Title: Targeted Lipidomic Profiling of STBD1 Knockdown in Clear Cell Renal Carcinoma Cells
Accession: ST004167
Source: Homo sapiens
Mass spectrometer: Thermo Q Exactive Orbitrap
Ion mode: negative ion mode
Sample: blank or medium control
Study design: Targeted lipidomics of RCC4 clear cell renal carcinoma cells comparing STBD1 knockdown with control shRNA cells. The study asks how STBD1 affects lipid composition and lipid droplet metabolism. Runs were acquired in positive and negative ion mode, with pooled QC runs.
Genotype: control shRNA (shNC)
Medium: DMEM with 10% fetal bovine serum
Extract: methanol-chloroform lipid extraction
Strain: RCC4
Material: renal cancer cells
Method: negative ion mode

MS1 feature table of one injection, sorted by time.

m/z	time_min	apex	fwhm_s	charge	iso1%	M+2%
331.843	1.35	1.2e4	39	-	-	-
241.793	1.35	9.6e3	24	-	-	-
524.279	1.37	8.6e4	10	1	32	-
612.332	1.37	3.7e4	10	1	31	-
523.989	1.37	1.8e4	8	-	-	-
511.963	1.37	1.5e4	8	-	-	-
277.875	1.37	1.5e4	23	-	-	-
263.772	1.37	1.1e4	30	-	-	-
538.316	1.40	4.3e4	11	1	28	-
521.991	1.40	3.7e4	8	-	-	-
450.263	1.40	2.4e4	10	-	-	-
225.798	1.40	2.3e4	33	-	-	-
219.833	1.40	2.0e4	32	-	-	-
345.244	1.40	1.6e4	8	-	-	-
513.960	1.40	1.4e4	7	-	-	-
339.200	1.43	9.4e4	11	1	17	10
552.274	1.43	6.6e4	10	1	31	-
597.305	1.43	5.4e4	13	1	39	-
207.836	1.43	3.5e4	90	-	-	-
588.332	1.43	3.1e4	11	1	39	-
205.839	1.43	3.1e4	78	-	-	-
329.846	1.43	1.6e4	37	-	-	-
532.020	1.43	1.0e4	11	-	-	-
483.273	1.45	4.6e4	11	1	23	-
522.284	1.45	3.7e4	11	-	-	-
564.331	1.45	3.0e4	11	-	-	-
614.347	1.45	2.9e4	11	1	37	-
388.253	1.45	2.0e4	9	-	-	-
337.206	1.45	2.0e4	10	-	-	-
528.274	1.48	8.1e4	11	1	29	-
526.294	1.48	4.3e4	11	1	28	-
422.328	1.48	1.7e4	10	-	-	-
362.238	1.48	1.0e4	13	-	-	-
509.289	1.51	1.0e5	12	1	28	5
736.139	1.51	5.5e4	17	1	61	18
409.237	1.51	2.0e4	15	-	-	-
476.279	1.51	2.0e4	10	-	-	-
243.124	1.51	1.4e4	44	-	-	-
250.145	1.51	1.4e4	11	-	-	-
243.953	1.53	1.1e5	103	-	-	-
526.315	1.53	4.7e4	10	1	24	-
381.232	1.53	1.2e4	10	-	-	-
554.290	1.56	2.8e4	10	1	34	-
504.274	1.56	1.3e4	7	-	-	-
438.263	1.56	1.2e4	8	-	-	-
284.223	1.58	1.4e4	9	-	-	-
249.150	1.62	2.3e4	9	-	-	-
590.347	1.62	1.7e4	13	1	59	-
559.375	1.62	1.4e4	10	-	-	-
462.879	1.62	1.1e4	32	-	-	-
520.911	1.64	1.2e4	16	-	-	-
264.161	1.64	1.2e4	8	-	-	-
502.295	1.65	2.1e4	12	-	-	-
255.822	1.65	1.5e4	34	-	-	-
321.211	1.65	1.4e4	10	-	-	-
489.278	1.65	1.1e4	10	-	-	-
492.896	1.65	1.1e4	35	-	-	-
473.283	1.69	8.9e4	13	1	29	-
530.289	1.69	1.4e4	8	-	-	-
424.909	1.69	1.2e4	32	-	-	-
582.880	1.70	1.2e4	23	-	-	-
401.092	1.72	1.3e4	5	-	-	-
436.060	1.75	3.5e4	8	-	-	-
426.031	1.75	2.9e4	10	-	-	-
384.089	1.75	2.0e4	7	-	-	-
428.028	1.75	1.9e4	10	-	-	-
359.208	1.75	1.1e4	35	-	-	-
532.866	1.75	1.0e4	24	-	-	-
248.962	1.78	3.9e4	44	-	-	-
608.319	1.78	3.0e4	8	1	35	-
215.868	1.81	4.2e4	114	-	-	-
438.057	1.81	2.1e4	8	-	-	-
687.368	1.83	1.0e5	10	1	48	-
755.355	1.83	5.0e4	10	1	35	-
640.372	1.83	4.7e4	10	-	-	-
771.336	1.83	4.5e4	11	1	40	-
699.336	1.83	3.6e4	10	-	-	-
249.261	1.83	3.0e4	10	-	-	-
913.327	1.83	2.9e4	13	-	-	-
248.687	1.83	2.9e4	10	-	-	-
328.098	1.83	2.8e4	8	-	-	-
634.334	1.83	2.6e4	13	-	-	-
201.076	1.83	2.6e4	87	-	-	-
241.181	1.83	2.4e4	15	-	-	-
657.352	1.83	2.4e4	13	-	-	-
512.363	1.83	2.3e4	10	-	-	-
227.092	1.83	2.2e4	18	-	-	-
594.341	1.83	1.8e4	13	-	-	-
228.160	1.83	1.7e4	21	-	-	-
373.275	1.83	1.7e4	8	-	-	-
238.913	1.83	1.5e4	21	-	-	-
231.871	1.83	1.4e4	16	-	-	-
452.279	1.86	7.8e4	10	1	28	-
625.362	1.86	7.2e4	10	1	22	-
299.096	1.86	6.1e4	6	-	-	-
631.349	1.86	5.4e4	13	1	45	54
693.349	1.86	4.8e4	10	-	-	-
718.313	1.86	4.7e4	10	1	61	-
767.324	1.86	4.4e4	11	-	-	-
645.321	1.86	4.2e4	8	-	-	-
288.293	1.86	3.5e4	13	-	-	-
786.301	1.86	3.3e4	11	-	-	-
1169.770	1.86	3.2e4	6	-	-	-
761.337	1.86	3.1e4	11	-	-	-
590.380	1.86	2.6e4	8	-	-	-
854.288	1.86	2.5e4	10	-	-	-
571.378	1.86	2.1e4	10	-	-	-
325.862	1.86	1.7e4	20	-	-	-
217.144	1.86	1.6e4	20	-	-	-
208.097	1.86	1.2e4	24	-	-	-
219.845	1.89	6.3e4	60	-	-	-
206.972	1.89	5.4e4	15	-	-	-
845.339	1.89	4.7e4	13	1	54	-
703.348	1.89	4.6e4	11	1	35	-
1101.781	1.89	4.6e4	11	1	79	-
839.322	1.89	4.5e4	10	1	47	-
721.321	1.89	4.2e4	11	-	-	-
1013.728	1.89	3.2e4	8	-	-	-
823.343	1.89	2.8e4	11	-	-	-
295.228	1.89	2.8e4	21	-	-	-
743.302	1.89	2.7e4	13	-	-	-
229.920	1.89	2.7e4	28	-	-	-
891.331	1.89	2.6e4	10	-	-	-
725.339	1.89	2.5e4	10	-	-	-
257.819	1.89	2.4e4	20	-	-	-
215.092	1.89	2.2e4	16	-	-	-
260.916	1.89	1.8e4	11	-	-	-
506.325	1.89	1.7e4	14	-	-	-
281.213	1.89	1.6e4	5	-	-	-
835.310	1.89	1.6e4	10	-	-	-
283.228	1.89	1.3e4	21	-	-	-
383.190	1.89	1.3e4	21	-	-	-
281.249	1.89	1.1e4	19	-	-	-
311.187	1.89	1.1e4	22	-	-	-
390.269	1.91	3.3e4	10	-	-	-
667.306	1.91	3.0e4	15	1	40	-
239.949	1.91	2.8e4	26	-	-	-
238.892	1.91	2.5e4	67	-	-	-
687.774	1.91	2.0e4	7	-	-	-
907.309	1.91	1.7e4	15	-	-	-
231.917	1.91	1.6e4	29	-	-	-
222.050	1.91	1.3e4	16	-	-	-
621.313	1.94	7.0e4	10	1	36	-
680.415	1.94	3.6e4	11	1	37	-
585.263	1.94	2.9e4	6	-	-	-
543.296	1.94	2.9e4	8	-	-	-
280.151	1.94	2.8e4	6	-	-	-
222.726	1.94	2.6e4	8	-	-	-
248.985	1.94	2.5e4	136	-	-	-
1768.779	1.94	2.5e4	6	-	-	-
683.283	1.94	2.3e4	8	-	-	-
546.282	1.94	2.2e4	16	-	-	-
615.296	1.94	1.8e4	8	-	-	-
287.904	1.94	1.2e4	18	-	-	-
345.192	1.94	1.1e4	24	-	-	-
689.300	1.97	3.7e4	13	-	-	-
255.822	1.97	2.4e4	13	-	-	-
256.906	1.97	1.2e4	13	-	-	-
223.840	1.97	1.1e4	29	-	-	-
331.843	1.97	1.1e4	7	-	-	-
346.872	1.97	9.6e3	19	-	-	-
671.268	1.99	3.1e4	10	-	-	-
511.304	1.99	2.7e4	15	-	-	-
368.317	1.99	2.6e4	8	-	-	-
757.289	1.99	2.0e4	8	-	-	-
698.288	1.99	1.9e4	10	-	-	-
257.212	1.99	1.8e4	29	-	-	-
267.848	1.99	1.4e4	20	-	-	-
321.814	1.99	1.1e4	7	-	-	-
524.336	2.02	2.9e4	12	-	-	-
217.865	2.02	2.3e4	59	-	-	-
698.322	2.02	1.4e4	13	-	-	-
209.834	2.02	1.3e4	17	-	-	-
202.982	2.02	1.0e4	30	-	-	-
681.297	2.05	1.5e4	10	1	50	-
357.915	2.05	1.1e4	21	-	-	-
402.302	2.08	2.5e4	13	1	25	-
554.347	2.10	2.0e4	11	1	28	-
640.247	2.10	1.1e4	7	-	-	-
504.272	2.13	2.7e4	10	1	25	-
572.259	2.13	1.4e4	8	-	-	-
655.422	2.16	1.8e4	11	1	46	-
600.389	2.18	1.3e4	9	-	-	-
438.300	2.21	9.7e4	10	1	24	-
462.300	2.21	9.2e4	10	1	28	-
428.318	2.21	1.1e4	10	-	-	-
552.368	2.23	3.2e4	12	1	29	-
217.901	2.23	1.0e4	44	-	-	-
464.316	2.32	2.1e4	10	1	35	-
497.397	2.35	1.3e4	9	-	-	-
299.223	2.40	1.2e4	47	-	-	-
271.228	2.49	8.8e4	14	1	18	-
636.350	2.51	3.2e4	13	1	41	-
508.341	2.51	1.9e4	12	1	25	-
450.300	2.51	1.6e4	11	-	-	-
704.338	2.53	2.0e4	9	1	36	-
523.350	2.57	1.9e4	7	-	-	-
409.273	2.57	1.3e4	9	-	-	-
548.298	2.59	1.7e4	12	-	-	-
419.302	2.59	1.5e4	9	-	-	-
298.247	2.59	1.0e4	35	-	-	-
594.379	2.61	2.9e4	11	1	54	-
427.159	2.61	1.5e4	9	-	-	-
327.127	2.64	9.2e4	10	1	14	-
372.125	2.64	2.4e4	9	-	-	-
346.101	2.64	1.3e4	8	-	-	-
297.244	2.66	5.2e4	20	-	-	-
356.130	2.66	3.1e4	9	1	23	-
328.135	2.66	2.0e4	9	-	-	-
616.286	2.66	1.2e4	10	-	-	-
490.112	2.76	1.8e4	11	-	-	-
1465.970	2.76	1.0e4	67	-	-	-
667.534	2.81	5.6e4	9	1	39	-
412.193	2.81	5.2e4	11	1	23	-
353.143	2.81	3.6e4	12	-	-	-
454.135	2.81	2.5e4	10	-	-	-
403.268	2.81	2.3e4	9	-	-	-
473.283	2.81	2.0e4	10	1	29	-
456.132	2.81	2.0e4	11	-	-	-
492.109	2.81	1.8e4	14	-	-	-
666.537	2.81	1.5e4	6	-	-	-
398.141	2.81	1.5e4	8	-	-	-
382.146	2.81	1.3e4	9	-	-	-
491.155	2.81	1.1e4	10	-	-	-
429.196	2.84	9.6e4	11	1	30	-
429.267	2.84	2.2e4	10	-	-	-
455.192	2.84	1.7e4	9	-	-	-
396.349	2.84	1.6e4	10	-	-	-
403.158	2.84	1.4e4	12	-	-	-
486.193	2.84	1.4e4	9	-	-	-
428.187	2.84	1.4e4	20	-	-	-
752.510	2.84	1.3e4	8	-	-	-
427.287	2.84	1.3e4	8	-	-	-
462.255	2.84	1.2e4	19	-	-	-
735.521	2.84	1.0e4	6	-	-	-
552.368	2.87	1.2e4	15	-	-	-
367.265	2.87	1.0e4	26	-	-	-
205.839	2.97	4.1e4	10	-	-	-
207.837	2.97	3.4e4	23	-	-	-
257.819	2.97	1.9e4	57	-	-	-
343.250	2.97	1.3e4	14	-	-	-
474.172	2.97	1.0e4	9	-	-	-
342.247	2.99	3.2e4	15	-	-	-
429.175	2.99	1.3e4	10	-	-	-
555.387	3.01	1.5e4	14	-	-	-
430.333	3.01	1.0e4	12	-	-	-
408.162	3.03	2.4e4	10	-	-	-
532.303	3.05	2.1e4	11	1	31	-
398.133	3.05	1.1e4	9	-	-	-
379.159	3.07	7.6e4	10	1	27	-
554.384	3.07	4.2e4	15	-	-	-
424.157	3.07	3.1e4	8	1	27	-
600.290	3.09	1.4e4	11	-	-	-
466.331	3.18	8.6e4	12	1	33	-
299.260	3.18	2.8e4	13	-	-	-
342.151	3.18	9.6e3	8	-	-	-
341.143	3.21	3.9e4	10	-	-	-
370.146	3.21	1.2e4	9	-	-	-
534.319	3.23	1.2e4	10	-	-	-
340.286	3.23	1.1e4	7	-	-	-
577.345	3.34	2.2e4	9	1	37	37
701.352	3.36	1.4e4	11	-	-	-
541.369	3.36	1.1e4	9	-	-	-
587.375	3.38	1.4e4	10	1	48	-
702.354	3.38	1.0e4	7	-	-	-
398.235	3.40	2.4e4	9	-	-	-
481.333	3.42	1.6e4	10	1	38	-
496.144	3.44	1.7e4	8	-	-	-
467.300	3.44	1.1e4	8	-	-	-
533.293	3.51	2.3e4	12	1	45	-
315.834	3.51	9.9e3	28	-	-	-
526.877	3.51	9.8e3	48	-	-	-
499.365	3.54	1.1e4	46	1	50	-
403.265	3.66	2.1e4	10	-	-	-
404.268	3.66	9.5e3	12	-	-	-
299.260	3.69	3.3e4	18	1	22	-
356.263	3.69	1.5e4	11	-	-	-
441.204	3.77	6.1e4	12	1	21	-
551.381	3.77	1.6e4	10	1	26	-
437.304	3.77	1.6e4	9	-	-	-
447.333	3.83	1.7e4	12	-	-	-
576.864	3.86	3.4e4	25	-	-	-
600.854	3.86	2.7e4	25	-	-	-
462.879	3.86	2.6e4	26	-	-	-
452.872	3.86	1.9e4	21	-	-	-
248.910	3.86	1.8e4	41	-	-	-
736.829	3.86	1.4e4	17	-	-	-
317.952	3.86	1.3e4	11	-	-	-
584.808	3.86	1.2e4	12	-	-	-
250.981	3.86	9.8e3	49	-	-	-
500.853	3.86	9.7e3	21	-	-	-
239.903	3.89	4.8e4	13	-	-	-
371.153	3.89	4.6e4	11	-	-	-
440.889	3.89	4.4e4	17	-	-	-
464.879	3.89	4.1e4	21	-	-	-
433.113	3.89	3.6e4	10	-	-	-
304.914	3.89	3.4e4	21	-	-	-
532.866	3.89	3.2e4	23	-	-	-
225.897	3.89	2.8e4	26	-	-	-
384.885	3.89	2.1e4	16	-	-	-
501.862	3.89	2.1e4	13	-	-	-
390.874	3.89	1.9e4	11	-	-	-
255.124	3.89	1.8e4	11	-	-	-
466.874	3.89	1.8e4	14	-	-	-
323.221	3.89	1.8e4	10	-	-	-
398.162	3.89	1.7e4	11	-	-	-
339.233	3.89	1.7e4	21	-	-	-
476.086	3.89	1.7e4	10	-	-	-
456.862	3.89	1.6e4	17	-	-	-
231.871	3.89	1.6e4	10	-	-	-
382.167	3.89	1.6e4	10	-	-	-
432.114	3.89	1.6e4	8	-	-	-
438.874	3.89	1.5e4	16	-	-	-
288.936	3.89	1.5e4	15	-	-	-
434.144	3.89	1.5e4	10	-	-	-
247.983	3.89	1.4e4	29	-	-	-
714.844	3.89	1.3e4	27	-	-	-
380.873	3.89	1.3e4	25	-	-	-
356.922	3.89	1.3e4	13	-	-	-
596.834	3.89	1.2e4	10	-	-	-
498.848	3.89	1.2e4	13	-	-	-
416.075	3.89	1.2e4	11	-	-	-
320.887	3.89	1.1e4	27	-	-	-
241.946	3.89	1.0e4	28	-	-	-
320.872	3.89	1.0e4	25	-	-	-
453.927	3.89	1.0e4	15	-	-	-
448.861	3.89	1.0e4	7	-	-	-
202.939	3.89	1.0e4	14	-	-	-
452.850	3.89	9.9e3	27	-	-	-
474.835	3.89	9.7e3	14	-	-	-
396.891	3.92	8.4e4	14	-	-	-
353.164	3.92	7.9e4	11	1	16	-
649.390	3.92	6.7e4	11	1	35	-
394.891	3.92	6.3e4	28	-	-	-
354.151	3.92	4.6e4	11	-	-	-
398.887	3.92	4.2e4	11	-	-	-
390.127	3.92	3.9e4	11	-	-	-
508.877	3.92	3.8e4	14	-	-	-
504.865	3.92	3.7e4	14	-	-	-
390.902	3.92	3.3e4	15	-	-	-
316.897	3.92	3.1e4	11	-	-	-
530.867	3.92	3.0e4	26	-	-	-
386.862	3.92	3.0e4	19	-	-	-
221.154	3.92	2.9e4	11	-	-	-
365.888	3.92	2.8e4	13	-	-	-
443.866	3.92	2.8e4	13	-	-	-
430.114	3.92	2.8e4	8	-	-	-
598.855	3.92	2.7e4	31	-	-	-
361.164	3.92	2.5e4	10	-	-	-
375.878	3.92	2.5e4	13	-	-	-
388.859	3.92	2.4e4	14	-	-	-
338.198	3.92	2.4e4	10	-	-	-
330.899	3.92	2.4e4	10	-	-	-
507.876	3.92	2.4e4	16	-	-	-
511.853	3.92	2.2e4	13	-	-	-
431.113	3.92	2.0e4	10	-	-	-
427.859	3.92	1.9e4	11	-	-	-
427.115	3.92	1.9e4	8	-	-	-
524.850	3.92	1.9e4	15	-	-	-
643.851	3.92	1.8e4	16	-	-	-
512.879	3.92	1.8e4	14	-	-	-
260.874	3.92	1.8e4	14	-	-	-
392.124	3.92	1.8e4	11	-	-	-
226.966	3.92	1.8e4	11	-	-	-
376.904	3.92	1.6e4	16	-	-	-
563.834	3.92	1.6e4	24	-	-	-
260.916	3.92	1.5e4	11	-	-	-
335.891	3.92	1.5e4	21	-	-	-
454.850	3.92	1.5e4	11	-	-	-
393.894	3.92	1.5e4	23	-	-	-
203.060	3.92	1.4e4	11	-	-	-
515.135	3.92	1.4e4	11	-	-	-
289.886	3.92	1.4e4	13	-	-	-
604.872	3.92	1.4e4	23	-	-	-
435.116	3.92	1.3e4	8	-	-	-
678.818	3.92	1.3e4	15	-	-	-
399.849	3.92	1.2e4	13	-	-	-
344.136	3.92	1.2e4	13	-	-	-
634.824	3.92	1.2e4	24	-	-	-
520.859	3.92	1.2e4	25	-	-	-
402.858	3.92	1.1e4	8	-	-	-
206.082	3.92	1.1e4	8	-	-	-
316.875	3.92	1.1e4	8	-	-	-
220.147	3.92	1.1e4	8	-	-	-
400.910	3.92	1.1e4	13	-	-	-
544.821	3.92	1.1e4	9	-	-	-
207.066	3.92	1.1e4	42	-	-	-
442.843	3.92	1.0e4	13	-	-	-
467.836	3.92	1.0e4	19	-	-	-
542.823	3.92	9.8e3	19	-	-	-
388.874	3.92	9.7e3	21	-	-	-
473.283	3.94	6.6e4	11	1	40	-
255.233	3.94	5.9e4	13	-	-	-
236.105	3.94	4.3e4	11	-	-	-
439.889	3.94	4.1e4	19	-	-	-
398.213	3.94	3.8e4	11	-	-	-
371.901	3.94	3.6e4	13	-	-	-
526.849	3.94	2.8e4	13	-	-	-
458.889	3.94	2.3e4	11	-	-	-
594.838	3.94	2.3e4	13	-	-	-
